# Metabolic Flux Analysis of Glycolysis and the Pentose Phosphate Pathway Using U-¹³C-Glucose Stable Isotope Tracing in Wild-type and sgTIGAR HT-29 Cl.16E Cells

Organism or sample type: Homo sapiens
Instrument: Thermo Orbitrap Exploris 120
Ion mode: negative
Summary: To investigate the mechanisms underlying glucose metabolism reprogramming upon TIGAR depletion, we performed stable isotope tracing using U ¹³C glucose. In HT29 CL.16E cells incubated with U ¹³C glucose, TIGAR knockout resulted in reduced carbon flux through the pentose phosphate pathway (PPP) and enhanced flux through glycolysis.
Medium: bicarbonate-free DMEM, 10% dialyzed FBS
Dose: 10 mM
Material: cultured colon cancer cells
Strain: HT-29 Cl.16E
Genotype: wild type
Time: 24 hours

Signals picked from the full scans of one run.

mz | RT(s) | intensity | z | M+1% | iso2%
288.077 | 150 | 2.5e5 | - | - | -
202.079 | 151 | 9.1e5 | - | - | -
365.167 | 151 | 4.4e5 | - | - | -
447.170 | 151 | 2.6e5 | 1 | 27 | -
131.084 | 151 | 4.1e5 | - | - | -
188.046 | 151 | 3.6e5 | - | - | -
157.037 | 151 | 3.3e5 | - | - | -
343.172 | 152 | 2.6e5 | 1 | 17 | -
378.120 | 152 | 2.1e5 | - | - | -
116.929 | 152 | 6.8e5 | - | - | -
272.099 | 152 | 3.9e5 | - | - | -
253.145 | 152 | 2.9e5 | - | - | -
299.138 | 152 | 2.5e5 | 1 | 18 | -
112.052 | 152 | 3.8e5 | - | - | -
239.070 | 152 | 2.7e5 | - | - | -
293.176 | 152 | 2.7e5 | 1 | 27 | -
520.167 | 152 | 2.1e5 | 1 | 36 | -
116.051 | 152 | 6.9e5 | - | - | -
438.162 | 152 | 3.6e5 | 1 | 24 | -
356.159 | 153 | 1.3e6 | 1 | 18 | -
358.084 | 153 | 7.1e5 | 1 | 20 | -
166.082 | 153 | 3.3e5 | - | - | -
159.093 | 153 | 7.3e5 | 1 | 13 | -
261.041 | 153 | 5.9e5 | 1 | 12 | 32
451.136 | 153 | 2.6e5 | 1 | 32 | -
288.060 | 153 | 1.2e6 | 1 | 13 | -
429.154 | 153 | 9.0e5 | 1 | 29 | -
225.065 | 153 | 8.1e5 | 1 | 14 | -
194.906 | 153 | 2.2e5 | - | - | -
142.066 | 153 | 2.1e5 | - | - | -
166.082 | 153 | 5.5e5 | - | - | -
655.226 | 153 | 2.3e5 | 1 | 34 | -
285.085 | 154 | 1.2e6 | - | - | -
511.158 | 154 | 2.6e5 | - | - | -
241.038 | 154 | 2.2e5 | - | - | -
307.068 | 154 | 5.0e5 | 1 | 20 | -
132.012 | 154 | 1.6e6 | 1 | 5 | -
256.059 | 154 | 2.6e5 | - | - | -
134.895 | 155 | 2.6e5 | - | - | -
264.086 | 155 | 2.2e5 | - | - | -
146.056 | 155 | 6.0e5 | - | - | -
131.091 | 156 | 1.1e6 | - | - | -
85.004 | 156 | 4.8e5 | - | - | -
134.895 | 156 | 2.3e5 | - | - | -
148.063 | 156 | 7.0e5 | - | - | -
147.060 | 156 | 5.9e5 | - | - | -
143.046 | 156 | 2.6e5 | - | - | -
116.929 | 157 | 5.8e5 | - | - | -
148.063 | 157 | 1.1e6 | - | - | -
117.058 | 157 | 4.9e5 | - | - | -
304.100 | 158 | 1.6e6 | - | - | -
147.060 | 158 | 1.3e6 | - | - | -
276.078 | 158 | 8.5e5 | - | - | -
119.065 | 158 | 3.2e5 | - | - | -
88.060 | 158 | 2.9e5 | - | - | -
143.046 | 158 | 5.0e5 | - | - | -
112.986 | 158 | 3.0e5 | - | - | -
127.042 | 158 | 2.3e5 | - | - | -
241.105 | 159 | 1.9e6 | - | - | -
148.063 | 159 | 1.7e6 | - | - | -
117.058 | 159 | 8.3e5 | 1 | 6 | -
143.991 | 159 | 4.1e5 | - | - | -
279.079 | 159 | 3.6e5 | - | - | -
128.046 | 159 | 3.1e5 | - | - | -
371.114 | 159 | 2.2e5 | - | - | -
274.071 | 159 | 1.9e6 | - | - | -
240.101 | 159 | 1.4e6 | - | - | -
277.081 | 159 | 1.1e6 | - | - | -
277.072 | 159 | 8.3e5 | - | - | -
152.002 | 159 | 6.8e5 | - | - | -
233.078 | 159 | 5.1e5 | - | - | -
296.074 | 159 | 4.1e5 | - | - | -
372.118 | 159 | 4.0e5 | 1 | 30 | -
387.026 | 159 | 2.9e5 | - | - | -
276.068 | 159 | 6.2e5 | - | - | -
88.060 | 159 | 3.3e5 | - | - | -
269.055 | 159 | 2.9e5 | - | - | -
223.020 | 159 | 2.9e5 | - | - | -
278.075 | 159 | 2.7e5 | - | - | -
281.108 | 159 | 2.1e6 | 1 | 13 | 6
146.966 | 159 | 9.1e5 | - | - | -
289.131 | 159 | 2.2e5 | 1 | 25 | -
203.023 | 159 | 2.1e5 | - | - | -
201.026 | 160 | 1.3e6 | - | - | -
217.109 | 160 | 6.5e5 | 1 | 14 | -
305.023 | 160 | 4.7e5 | 1 | 11 | -
233.087 | 160 | 3.1e5 | - | - | -
143.991 | 160 | 4.0e5 | - | - | -
230.125 | 160 | 4.7e5 | - | - | -
222.098 | 160 | 4.0e5 | 1 | 15 | -
266.102 | 160 | 3.1e5 | - | - | -
258.075 | 160 | 2.2e5 | 1 | 12 | 34
208.062 | 161 | 2.5e5 | - | - | -
217.003 | 161 | 1.0e6 | - | - | -
263.097 | 161 | 3.7e5 | 1 | 16 | -
116.972 | 161 | 2.1e5 | - | - | -
230.047 | 163 | 1.4e6 | - | - | -
134.895 | 164 | 2.6e5 | - | - | -
209.115 | 164 | 2.4e5 | - | - | -
116.929 | 164 | 4.9e5 | - | - | -
100.040 | 164 | 4.2e5 | - | - | -
206.002 | 165 | 5.9e5 | 1 | 15 | 40
394.053 | 165 | 2.7e5 | 1 | 20 | -
357.062 | 165 | 2.2e5 | 1 | 24 | -
230.047 | 165 | 2.0e6 | 1 | 13 | -
283.162 | 165 | 4.1e5 | - | - | -
86.025 | 165 | 3.1e5 | - | - | -
207.098 | 165 | 2.4e5 | - | - | -
290.055 | 165 | 2.1e5 | - | - | -
319.077 | 165 | 1.8e6 | 1 | 18 | 9
152.057 | 165 | 3.8e5 | - | - | -
401.080 | 165 | 2.3e5 | 1 | 21 | -
100.040 | 166 | 4.4e5 | - | - | -
483.083 | 166 | 2.4e5 | 1 | 30 | 21
323.090 | 166 | 2.3e5 | 1 | 16 | 11
92.034 | 166 | 1.0e6 | - | - | -
86.025 | 166 | 4.3e5 | - | - | -
119.947 | 166 | 3.0e5 | - | - | -
134.895 | 166 | 2.7e5 | - | - | -
177.012 | 167 | 4.1e5 | - | - | -
88.040 | 168 | 8.9e5 | - | - | -
263.067 | 168 | 6.6e5 | 1 | 10 | 5
174.037 | 168 | 6.2e5 | - | - | -
189.056 | 168 | 1.9e6 | - | - | -
174.957 | 168 | 9.3e5 | - | - | -
86.025 | 168 | 3.6e5 | - | - | -
171.947 | 168 | 2.7e5 | - | - | -
186.046 | 169 | 7.5e5 | - | - | -
322.082 | 169 | 2.4e5 | - | - | -
78.919 | 169 | 1.1e6 | - | - | -
201.038 | 169 | 4.1e5 | - | - | -
188.045 | 169 | 3.9e5 | - | - | -
165.894 | 169 | 3.3e5 | - | - | -
218.096 | 169 | 2.4e5 | - | - | -
118.031 | 170 | 1.4e6 | - | - | -
74.024 | 170 | 1.1e6 | - | - | -
168.989 | 170 | 4.0e5 | - | - | -
188.052 | 170 | 3.2e5 | - | - | -
93.039 | 170 | 3.0e5 | - | - | -
349.101 | 170 | 3.0e5 | - | - | -
99.926 | 170 | 2.3e5 | - | - | -
80.917 | 170 | 1.7e6 | - | - | -
203.087 | 170 | 1.4e6 | - | - | -
227.032 | 170 | 1.2e6 | - | - | -
300.028 | 170 | 5.5e5 | - | - | -
203.082 | 170 | 5.0e5 | - | - | -
176.973 | 170 | 4.9e5 | - | - | -
163.896 | 170 | 3.5e5 | - | - | -
481.178 | 170 | 2.8e5 | - | - | -
220.110 | 170 | 2.7e5 | - | - | -
171.027 | 170 | 2.6e5 | - | - | -
320.134 | 170 | 2.4e5 | - | - | -
517.154 | 170 | 2.3e5 | - | - | -
146.082 | 170 | 2.0e6 | - | - | -
298.030 | 170 | 4.2e5 | - | - | -
117.034 | 170 | 3.6e5 | - | - | -
250.024 | 170 | 2.5e5 | - | - | -
330.117 | 170 | 8.3e5 | - | - | -
201.071 | 170 | 5.6e5 | - | - | -
112.052 | 170 | 4.0e5 | - | - | -
276.062 | 171 | 7.0e5 | - | - | -
224.022 | 171 | 6.2e5 | - | - | -
318.135 | 171 | 5.8e5 | - | - | -
544.174 | 171 | 2.8e5 | - | - | -
134.047 | 171 | 2.8e5 | - | - | -
415.130 | 171 | 2.3e5 | - | - | -
459.196 | 171 | 1.6e6 | 1 | 23 | -
316.121 | 171 | 7.8e5 | - | - | -
226.089 | 171 | 5.7e5 | - | - | -
281.099 | 171 | 4.8e5 | - | - | -
115.021 | 171 | 3.9e5 | - | - | -
130.051 | 171 | 3.7e5 | - | - | -
334.130 | 171 | 3.4e5 | - | - | -
244.100 | 171 | 3.1e5 | - | - | -
149.056 | 171 | 3.1e5 | - | - | -
147.086 | 171 | 2.6e5 | - | - | -
267.067 | 171 | 2.5e5 | - | - | -
445.200 | 171 | 2.4e5 | - | - | -
203.074 | 171 | 2.2e5 | - | - | -
90.019 | 171 | 1.1e6 | - | - | -
318.029 | 171 | 1.1e6 | - | - | -
300.106 | 171 | 7.4e5 | - | - | -
195.066 | 171 | 6.4e5 | - | - | -
71.014 | 171 | 5.7e5 | - | - | -
246.978 | 171 | 4.4e5 | - | - | -
448.151 | 171 | 3.8e5 | - | - | -
206.055 | 171 | 3.4e5 | - | - | -
87.009 | 171 | 3.3e5 | - | - | -
219.101 | 171 | 3.2e5 | - | - | -
112.986 | 171 | 2.7e5 | - | - | -
445.141 | 171 | 2.4e5 | - | - | -
355.109 | 171 | 2.2e5 | - | - | -
94.039 | 172 | 1.3e6 | - | - | -
193.082 | 172 | 1.0e6 | - | - | -
174.038 | 172 | 1.0e6 | - | - | -
91.050 | 172 | 9.3e5 | - | - | -
249.988 | 172 | 6.7e5 | - | - | -
278.059 | 172 | 4.2e5 | - | - | -
294.110 | 172 | 2.8e5 | - | - | -
193.057 | 172 | 2.7e5 | - | - | -
